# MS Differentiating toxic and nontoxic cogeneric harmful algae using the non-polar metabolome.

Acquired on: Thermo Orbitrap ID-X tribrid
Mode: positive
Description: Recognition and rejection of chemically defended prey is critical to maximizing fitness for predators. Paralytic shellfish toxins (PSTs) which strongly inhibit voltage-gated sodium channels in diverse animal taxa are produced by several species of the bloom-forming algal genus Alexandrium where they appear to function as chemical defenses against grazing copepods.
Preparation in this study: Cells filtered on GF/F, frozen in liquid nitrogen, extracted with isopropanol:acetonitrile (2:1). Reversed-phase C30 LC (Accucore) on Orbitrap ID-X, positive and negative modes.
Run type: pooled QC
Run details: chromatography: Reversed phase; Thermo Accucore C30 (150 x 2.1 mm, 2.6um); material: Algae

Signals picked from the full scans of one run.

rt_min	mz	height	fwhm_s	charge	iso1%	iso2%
6.50	743.559	2.3e6	4	1	50	12
6.50	639.575	1.4e6	2	1	24	-
6.50	542.514	8.8e5	4	1	38	-
6.50	766.635	8.8e5	4	1	56	-
6.50	749.570	6.1e5	6	-	-	-
6.51	902.687	1.3e6	8	1	59	-
6.51	1010.802	9.9e5	4	1	54	-
6.51	1024.818	7.2e5	6	1	60	49
6.52	903.563	1.3e6	3	1	47	25
6.52	643.527	1.3e6	4	1	35	-
6.52	535.556	1.2e6	4	1	43	-
6.52	648.593	1.1e6	4	1	57	-
6.52	1238.050	1.0e6	3	1	65	41
6.52	622.661	7.4e5	4	1	41	-
6.52	685.499	7.3e5	6	-	-	-
6.52	974.744	6.8e5	8	-	-	-
6.52	950.743	6.5e5	18	-	-	-
6.52	736.609	6.5e5	6	1	54	-
6.52	806.687	6.1e5	2	-	-	-
6.53	638.572	4.6e6	4	-	-	-
6.53	801.607	1.1e6	2	-	-	-
6.53	864.693	1.0e6	7	1	58	-
6.53	934.770	8.3e5	4	1	57	-
6.53	948.786	6.1e5	6	1	55	-
6.53	790.656	5.8e5	7	1	49	67
6.54	918.698	1.5e6	3	1	64	-
6.54	769.574	7.2e5	3	1	72	-
6.54	688.609	5.6e5	4	1	39	-
6.55	662.572	2.7e6	3	1	38	9
6.55	895.621	2.0e6	3	1	72	20
6.55	1254.866	1.7e6	4	1	65	36
6.55	856.703	8.7e5	3	1	57	-
6.55	1397.415	2.1e6	3	1	102	75
6.55	1395.393	1.5e6	3	1	104	96
6.55	1396.414	1.4e6	3	-	-	-
6.56	1372.832	7.9e5	4	1	65	32
6.56	1071.329	7.0e5	3	1	73	51
6.56	1439.462	7.0e5	3	1	123	77
6.57	1116.771	4.7e6	3	1	66	32
6.57	1355.806	9.6e5	4	1	68	32
6.57	840.672	8.2e5	4	1	74	-
6.58	885.601	2.9e6	4	1	75	24
6.58	950.723	2.5e6	3	1	85	27
6.58	964.739	1.7e6	3	1	66	-
6.58	868.646	1.5e6	3	1	59	29
6.58	826.713	1.4e6	4	1	60	-
6.58	907.656	8.2e5	3	1	36	-
6.58	1070.328	5.7e5	4	-	-	-
6.59	892.645	1.3e6	3	1	63	-
6.59	726.640	1.2e6	3	1	66	-
6.59	675.604	1.1e6	3	1	38	-
6.59	703.564	9.8e5	4	1	45	-
6.59	762.625	7.9e5	5	1	55	-
6.59	932.695	7.3e5	3	1	50	-
6.59	852.672	7.1e5	4	1	62	-
6.59	832.703	5.9e5	3	1	54	-
6.60	1000.818	4.3e6	3	1	74	29
6.60	804.614	4.3e6	3	1	56	16
6.60	832.645	7.3e5	3	1	62	-
6.60	942.739	7.1e5	9	-	-	-
6.60	977.684	6.0e5	6	1	83	-
6.60	1223.341	5.8e5	2	1	63	48
6.61	944.755	2.2e6	3	1	62	19
6.61	921.679	1.2e6	4	1	59	24
6.61	856.645	1.1e6	3	1	52	18
6.61	748.567	8.5e5	4	1	72	28
6.61	948.729	6.3e5	4	-	-	-
6.62	479.392	8.5e5	10	-	-	-
6.63	568.530	2.4e6	4	1	39	-
6.63	638.608	1.8e6	4	1	49	-
6.63	1194.785	1.7e6	4	1	72	29
6.63	596.561	1.5e6	4	1	39	-
6.63	928.760	1.4e6	3	1	71	-
6.63	652.624	7.3e5	3	1	47	-
6.63	807.593	5.9e5	4	2	98	-
6.64	886.713	2.7e6	4	1	48	15
6.64	551.503	2.5e6	4	1	37	-
6.64	971.695	2.2e6	3	1	65	21
6.65	1001.763	8.1e5	7	-	-	-
6.65	750.559	6.9e5	24	-	-	-
6.65	997.710	6.8e5	3	1	82	-
6.66	878.687	3.7e6	7	1	63	-
6.66	1076.849	3.3e6	3	1	79	26
6.66	798.640	3.2e6	4	1	54	18
6.66	1020.786	1.8e6	3	1	60	-
6.66	1582.138	1.5e6	3	1	100	51
6.66	1369.821	1.3e6	3	1	84	37
6.66	1386.848	1.3e6	3	1	71	27
6.66	822.682	1.1e6	4	1	59	-
6.66	1250.917	9.0e5	4	1	95	54
6.66	854.687	7.8e5	8	-	-	-
6.66	883.642	6.0e5	4	1	76	-
6.66	998.745	6.0e5	5	1	46	-
6.66	1200.901	5.5e5	3	1	71	-
6.67	972.729	3.7e6	9	1	65	-
6.67	946.713	1.9e6	10	1	62	-
6.67	906.719	1.8e6	12	-	-	-
6.67	876.672	1.2e6	15	1	68	-
6.67	1599.084	1.1e6	4	1	95	42
6.67	906.776	9.1e5	3	1	70	-
6.67	862.713	9.1e5	3	1	49	-
6.67	903.563	8.0e5	4	1	62	-
6.67	1144.802	7.3e5	3	-	-	-
6.67	904.703	3.0e6	13	1	66	-
6.67	956.734	1.9e6	18	1	67	-
6.67	898.714	1.3e6	10	1	66	50
6.67	932.734	8.9e5	5	-	-	-
6.67	688.588	8.2e5	3	1	40	-
6.67	974.781	5.9e5	5	1	75	-
6.68	598.577	1.6e6	3	1	38	-
6.68	1099.709	1.6e6	4	1	67	30
6.68	1120.769	1.5e6	3	1	62	-
6.68	882.718	8.2e5	4	-	-	-
6.68	928.702	7.8e5	8	1	75	-
6.68	806.686	6.8e5	2	1	80	-
6.68	901.712	6.4e5	4	-	-	-
6.68	692.583	6.2e5	3	-	-	-
6.69	1204.314	3.8e6	6	1	110	92
6.69	934.692	3.0e6	3	1	68	23
6.69	910.692	2.4e6	3	1	79	-
6.69	911.616	1.9e6	3	1	64	-
6.69	933.270	1.7e6	2	1	66	-
6.69	1472.434	1.1e6	2	1	74	69
6.69	740.640	7.6e5	5	-	-	-
6.69	874.714	7.4e5	6	-	-	-
6.69	1469.413	7.4e5	2	-	-	-
6.69	1470.434	6.4e5	3	1	122	-
6.69	766.656	6.0e5	3	1	47	-
6.69	934.291	5.6e5	3	1	81	56
6.70	976.739	2.3e6	4	1	69	25
6.70	894.661	2.3e6	4	1	61	23
6.70	872.698	1.7e6	8	-	-	-
6.70	990.755	1.6e6	3	1	78	-
6.70	887.617	1.4e6	3	-	-	-
6.70	1471.412	8.8e5	2	1	85	-
6.70	1512.480	6.8e5	2	1	127	102
6.70	842.630	6.1e5	4	1	67	-
6.71	800.604	3.2e6	2	1	58	12
6.71	948.729	2.8e6	7	1	60	-
6.71	814.620	1.4e6	4	1	66	-
6.71	954.718	1.0e6	4	1	90	-
6.71	994.723	7.5e5	3	1	67	-
6.71	772.573	6.5e5	7	-	-	-
6.71	742.598	6.2e5	3	1	45	-
6.71	773.576	5.6e5	3	-	-	-
6.72	806.630	2.9e6	3	1	52	18
6.72	1026.776	1.3e6	3	1	56	-
6.72	782.645	1.1e6	6	1	61	-
6.72	974.673	7.9e5	4	-	-	-
6.72	872.604	7.4e5	3	-	-	-
6.73	1138.834	1.2e6	3	1	71	-
6.73	856.645	1.1e6	5	1	71	-
6.73	873.701	9.2e5	7	-	-	-
6.73	1048.822	6.7e5	2	-	-	-
6.73	1333.917	6.7e5	6	-	-	-
6.73	1824.450	5.9e5	2	-	-	-
6.73	1190.917	5.9e5	3	1	119	-
6.73	1144.347	5.9e5	4	1	93	84
6.73	1238.866	5.6e5	2	1	58	-
6.73	988.689	5.5e5	3	-	-	-
6.74	593.598	3.9e6	4	1	34	12
6.74	680.703	2.5e6	4	1	44	16
6.74	694.719	2.4e6	3	1	60	13
6.74	1761.403	1.3e6	3	1	102	60
6.74	1787.418	9.5e5	3	1	104	76
6.74	1289.864	8.3e5	3	1	103	-
6.74	1272.838	5.7e5	3	1	71	-
6.75	962.802	4.7e6	4	1	65	17
6.75	950.802	3.4e6	4	1	59	23
6.75	976.818	3.3e6	4	1	70	22
6.75	1118.787	3.0e6	3	1	66	27
6.75	664.588	9.0e5	3	1	59	-
6.75	920.751	8.6e5	7	1	73	-
6.75	1122.784	6.9e5	3	1	67	-
6.76	936.786	4.7e6	4	1	64	28
6.76	812.698	3.6e6	4	1	50	15
6.76	173.448	8.6e5	8	-	-	-
6.76	1047.818	8.1e5	5	-	-	-
6.76	802.656	7.8e5	4	1	79	-
6.76	1777.355	7.4e5	3	1	126	-
6.76	1150.886	6.2e5	3	-	-	-
6.76	846.682	5.6e5	3	-	-	-
6.76	1020.738	5.5e5	2	1	65	-
6.77	910.693	4.1e6	2	1	69	-
6.77	880.703	3.0e6	7	1	68	-
6.77	887.616	2.7e6	3	1	65	-
6.77	1382.929	1.9e6	3	1	55	34
6.77	924.729	1.4e6	13	-	-	-
6.77	804.672	9.0e5	9	1	75	-
6.77	938.722	6.4e5	3	-	-	-
6.77	1218.861	5.9e5	2	-	-	-
6.77	1018.807	5.7e5	4	1	64	-
6.78	966.754	4.3e6	3	1	79	21
6.78	906.740	1.6e6	4	1	54	58
6.78	880.724	9.8e5	3	1	46	-
6.78	1828.375	7.1e5	3	-	-	-
6.78	901.732	2.2e6	4	-	-	-
6.78	871.664	1.9e6	4	-	-	-
6.78	870.661	1.8e6	5	-	-	-
6.78	1587.499	1.8e6	3	1	92	94
6.78	1797.303	1.5e6	2	1	103	72
6.78	1544.432	1.0e6	3	1	110	83
6.78	173.449	8.3e5	7	-	-	-
6.78	1120.802	7.2e5	2	1	95	-
6.78	950.780	6.2e5	9	-	-	-
6.79	1847.319	2.9e6	3	1	135	99
6.79	978.754	2.5e6	4	1	71	33
6.79	988.818	2.0e6	3	1	85	22
6.79	992.770	1.6e6	3	1	69	-
6.79	1586.499	1.1e6	3	-	-	-
6.79	1579.387	8.6e5	4	1	68	-
6.79	913.632	8.0e5	3	1	60	-
6.79	1577.388	7.3e5	3	-	-	-
6.79	1545.454	7.2e5	3	-	-	-
6.79	1349.412	6.0e5	2	1	48	-
6.79	1547.452	5.8e5	2	1	84	-
6.79	1543.432	5.6e5	3	-	-	-
6.80	918.740	3.6e6	4	1	58	-
6.80	944.755	2.7e6	3	1	58	-
6.80	959.687	1.9e6	4	1	71	-
6.80	1192.932	1.2e6	2	1	66	-
6.80	988.739	1.2e6	4	1	93	-
6.80	1028.849	9.7e5	4	1	61	-
6.80	1332.913	6.7e5	8	-	-	-
6.80	975.727	6.6e5	3	-	-	-
6.80	1852.274	6.5e5	3	1	117	91
6.80	1254.866	6.0e5	2	-	-	-
6.81	974.744	2.7e6	7	1	73	23
6.81	1014.833	1.9e6	3	1	51	-
6.81	914.745	1.7e6	2	-	-	-
6.81	915.748	1.6e6	3	1	41	-
6.81	896.677	1.3e6	6	1	86	-
6.81	925.732	1.1e6	13	-	-	-
6.81	882.717	9.8e5	7	-	-	-
6.81	766.656	8.6e5	5	1	54	-
6.81	844.645	7.6e5	4	-	-	-
6.81	1020.823	7.3e5	7	1	55	-
6.81	1305.344	6.1e5	5	1	88	105
6.81	509.548	6.1e5	3	-	-	-
6.81	875.717	5.9e5	5	-	-	-
6.81	776.640	5.7e5	3	-	-	-
6.82	856.703	1.9e6	8	1	58	-
6.82	1149.758	1.9e6	3	1	79	-
6.82	917.579	1.4e6	4	1	51	21
6.82	1232.964	1.3e6	3	1	90	40
6.82	508.545	1.0e6	3	-	-	-
6.82	955.700	1.0e6	5	1	58	-
6.82	1079.868	9.7e5	5	-	-	-
6.82	848.697	7.5e5	5	1	60	-
6.82	1008.765	7.4e5	3	-	-	-
6.82	792.606	6.6e5	4	-	-	-
6.82	764.574	6.6e5	9	-	-	-
6.82	855.691	6.5e5	6	-	-	-
6.82	954.776	6.4e5	7	-	-	-
6.82	931.700	6.3e5	3	-	-	-
6.82	848.734	6.2e5	6	-	-	-
6.82	847.646	5.9e5	4	1	57	-
6.83	906.719	4.7e6	6	1	60	-
6.83	994.771	3.1e6	4	1	65	-
6.83	1170.818	2.6e6	3	1	92	45
6.83	884.734	2.2e6	4	1	66	22
6.83	1064.849	1.6e6	4	1	69	36
6.83	911.674	8.8e5	4	1	57	-
6.83	1000.796	6.1e5	8	-	-	-
6.83	808.703	5.9e5	5	-	-	-
6.83	1371.378	5.8e5	3	-	-	-
6.83	1579.423	5.8e5	2	-	-	-
6.84	1216.065	1.9e6	3	1	73	-
6.84	619.527	1.8e6	3	-	-	-
6.84	764.640	1.3e6	3	1	68	95
6.84	579.535	1.0e6	2	-	-	-
6.84	1211.110	9.5e5	2	1	84	-
6.84	1651.406	7.2e5	4	-	-	-
6.84	1006.807	7.1e5	3	1	67	-
6.84	668.583	5.7e5	3	-	-	-
6.84	1071.841	5.5e5	6	-	-	-
6.85	537.572	3.3e6	3	-	-	-
6.85	913.711	1.8e6	2	-	-	-
6.85	1005.716	1.4e6	7	1	60	-
6.85	1078.865	1.3e6	3	-	-	-
6.85	1008.310	1.3e6	3	1	72	48
6.85	640.588	1.0e6	3	1	59	-
6.85	834.682	9.4e5	4	1	78	-
6.85	1022.305	7.9e5	3	1	78	87
6.85	1021.305	7.0e5	3	-	-	-
6.85	1218.366	6.7e5	3	1	106	-
6.86	1070.787	2.6e6	3	1	68	21
6.86	889.632	2.6e6	3	1	66	23
6.86	624.677	2.3e6	3	1	41	-
6.86	638.692	1.6e6	3	1	35	-
6.86	870.740	1.0e6	2	-	-	-
6.86	796.703	8.1e5	3	1	43	-
6.86	976.796	7.9e5	8	1	69	-
6.86	860.698	7.6e5	3	-	-	-
6.86	904.760	6.9e5	7	1	56	-
6.86	941.742	5.5e5	2	-	-	-
6.87	968.770	4.6e6	3	1	70	24
6.87	1026.776	4.3e6	6	1	55	18
6.87	872.677	1.7e6	4	-	-	-
6.87	1176.902	1.2e6	3	1	58	-
6.87	1196.834	8.6e5	3	1	87	-
6.87	910.747	8.4e5	7	1	83	-
6.87	1652.406	7.5e5	6	1	72	-
6.87	1801.335	7.4e5	3	1	123	-
6.87	828.672	7.1e5	5	1	66	-
6.87	1619.449	6.6e5	3	1	135	-
6.88	1851.351	1.1e6	3	1	170	-
6.88	990.755	1.1e6	3	1	67	-
6.88	1660.518	1.0e6	3	1	150	-
6.88	1308.913	7.5e5	3	1	57	-
6.88	758.630	7.1e5	3	1	56	-
6.88	1070.839	6.0e5	8	-	-	-
6.89	876.729	2.3e6	4	1	63	-
6.89	1749.303	1.7e6	3	1	102	68
6.89	640.624	1.6e6	3	1	56	-
6.89	846.661	1.2e6	5	1	53	-
6.89	1146.818	1.0e6	3	1	102	93
6.89	946.692	9.4e5	3	1	91	-
6.89	842.687	7.6e5	4	1	50	-
6.89	1178.866	7.0e5	3	-	-	-
6.89	977.743	6.1e5	2	-	-	-
6.89	1701.296	5.8e5	4	-	-	-
6.89	563.587	5.7e5	4	-	-	-
6.89	850.713	4.0e6	3	1	48	24
6.89	553.519	1.0e6	3	-	-	-
6.89	1755.262	6.5e5	3	1	89	-
6.89	654.640	6.4e5	3	-	-	-
6.89	855.669	5.5e5	4	1	81	-
6.90	984.765	4.3e6	8	1	83	28
6.90	882.719	2.9e6	7	1	68	-
6.90	1022.754	2.6e6	4	1	70	30
6.90	1648.260	2.0e6	2	-	-	-
6.90	826.714	1.9e6	3	1	67	-
6.90	820.646	1.8e6	4	1	66	22
6.90	862.683	1.2e6	4	-	-	-
6.90	1647.257	1.2e6	3	-	-	-
6.90	1096.802	1.2e6	4	1	75	-
6.90	570.546	1.1e6	3	1	48	-
6.90	173.448	1.1e6	8	-	-	-
6.90	1652.442	9.2e5	2	-	-	-
6.90	1652.212	8.8e5	2	1	51	-
6.90	952.797	8.2e5	5	-	-	-
6.90	942.754	7.1e5	6	-	-	-
6.90	900.765	6.8e5	10	-	-	-
6.90	978.776	6.1e5	4	-	-	-
6.90	1725.426	5.6e5	6	1	99	85
6.91	830.688	1.9e6	7	1	64	-
6.91	592.676	1.7e6	4	1	48	-
6.91	1010.781	1.5e6	8	1	82	-
6.91	808.645	1.3e6	3	1	45	-
6.91	928.739	1.2e6	3	1	61	-
6.91	953.763	1.2e6	4	-	-	-
6.91	960.765	1.2e6	6	1	76	25
6.91	874.714	7.2e5	14	-	-	-
6.91	966.812	6.1e5	6	-	-	-
6.91	1379.362	5.7e5	2	1	126	92
6.91	812.656	5.7e5	7	-	-	-
6.91	955.722	5.6e5	2	-	-	-
6.91	874.691	5.5e5	5	-	-	-
6.92	908.734	3.1e6	5	1	53	-
6.92	1166.865	1.1e6	3	1	60	-
6.92	978.812	1.0e6	3	1	58	-
6.92	890.687	7.7e5	4	1	68	-
6.92	989.721	5.5e5	8	-	-	-
6.93	871.574	4.0e6	4	1	57	18
6.93	901.584	2.6e6	3	1	56	20
6.93	1002.812	2.0e6	4	1	60	20
6.93	834.718	1.8e6	2	1	67	23
6.93	937.689	1.8e6	2	1	62	-
6.93	1016.828	1.2e6	5	1	75	-
6.93	1694.467	9.7e5	2	1	81	-
6.93	996.823	6.9e5	6	-	-	-
6.93	903.748	6.0e5	7	-	-	-
6.93	1693.494	5.6e5	3	1	96	98
6.94	1192.881	1.8e6	3	1	73	34
6.94	1178.917	1.4e6	3	1	88	-
6.94	1693.468	1.2e6	2	1	45	65
6.94	915.648	1.1e6	4	1	67	-
6.94	780.629	1.0e6	6	1	46	-
6.94	994.786	1.0e6	4	1	94	38
6.94	1692.470	6.7e5	4	-	-	-
6.94	869.558	5.8e5	4	1	76	-
6.95	968.770	2.4e6	4	-	-	-
6.95	980.770	1.8e6	7	1	67	-
6.95	860.734	1.5e6	3	1	59	-
6.95	744.593	1.5e6	3	1	54	-
6.95	889.632	1.5e6	4	1	84	-
6.95	931.700	1.3e6	6	1	55	24
6.95	1734.537	1.1e6	4	1	137	-
6.95	915.727	9.6e5	4	-	-	-
6.95	1052.828	7.4e5	6	1	77	-
6.95	954.775	7.0e5	3	-	-	-
6.96	965.663	2.9e6	4	1	61	-
6.96	1044.802	2.9e6	3	1	65	-
6.96	982.750	2.4e6	5	1	68	-
6.96	872.677	2.0e6	3	1	59	-
6.96	956.770	1.9e6	4	-	-	-
6.96	898.692	1.8e6	3	1	91	-
6.96	970.786	1.2e6	3	1	84	-
6.96	1008.765	9.7e5	4	1	67	-
